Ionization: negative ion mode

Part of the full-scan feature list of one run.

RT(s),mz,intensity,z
64,210.906,8.9e1,-
64,254.897,2.7e1,-
64,144.896,2.7e1,-
64,256.892,2.5e1,-
65,216.905,1.7e2,-
65,322.959,1.2e2,1
65,213.906,1.1e2,-
65,218.907,7.2e1,-
65,388.917,4.7e1,-
65,258.898,3.7e1,-
66,214.904,1.2e2,-
66,215.906,9.3e1,-
66,394.919,5.5e1,-
66,216.981,4.7e1,-
66,402.786,3.5e1,-
66,579.995,3.3e1,-
66,264.931,3.0e1,-
66,404.780,2.9e1,-
66,259.896,2.7e1,-
67,262.936,7.5e1,-
67,360.908,4.6e1,-
67,392.918,3.9e1,-
67,348.948,2.9e1,-
67,300.952,2.6e1,-
68,250.946,3.8e1,-
68,246.939,3.0e1,-
69,627.983,5.8e1,-
71,681.122,3.3e1,-
72,643.175,9.4e2,1
72,473.152,1.7e2,-
72,771.055,5.3e1,-
72,699.093,3.8e1,-
72,768.058,3.1e1,-
73,965.253,3.5e1,-
73,681.141,2.6e1,-
74,487.132,1.5e2,-
74,272.088,2.9e1,-
77,1066.211,4.1e2,-
77,883.023,1.0e2,-
77,645.183,9.8e1,-
78,422.026,1.4e3,1
78,1080.225,1.1e2,1
78,388.041,9.0e1,-
78,306.077,6.7e1,1
79,390.046,2.4e3,-
79,392.053,5.7e2,-
79,819.074,1.6e2,-
79,827.107,3.2e1,-
80,391.059,6.6e2,-
80,865.061,1.0e2,-
81,439.045,9.6e1,-
81,638.000,7.2e1,-
84,272.091,3.6e1,-
84,464.792,3.0e1,-
85,406.952,1.0e2,-
85,202.949,2.7e1,-
86,799.032,8.5e1,-
86,362.000,7.0e1,-
86,248.942,6.9e1,-
86,306.079,6.8e1,-
86,623.991,4.8e1,-
86,358.987,4.6e1,-
86,563.846,4.5e1,-
86,625.984,3.7e1,-
87,391.037,1.2e2,-
87,164.895,7.1e1,-
87,246.940,6.8e1,-
87,801.042,5.2e1,-
87,458.796,4.1e1,-
87,334.897,4.0e1,-
87,560.846,3.0e1,-
88,438.973,1.7e2,-
88,440.964,1.0e2,-
88,112.014,5.4e1,-
88,334.958,5.0e1,-
88,1182.170,4.9e1,-
88,548.855,4.2e1,-
88,458.789,3.5e1,-
88,154.997,3.0e1,-
88,173.011,3.0e1,-
88,313.905,2.7e1,-
89,191.018,4.4e2,1
89,1180.186,1.3e2,-
89,540.054,8.9e1,-
89,732.089,7.1e1,-
89,854.132,5.9e1,-
89,495.928,4.7e1,-
89,297.890,4.6e1,-
89,336.951,3.6e1,-
90,111.007,4.5e2,-
90,510.930,1.7e2,-
90,1099.156,1.4e2,1
90,508.931,1.2e2,-
90,506.929,9.3e1,-
90,129.019,8.6e1,-
90,156.895,8.4e1,-
90,509.929,8.3e1,-
90,300.891,8.1e1,-
90,257.986,7.2e1,-
90,403.946,7.2e1,-
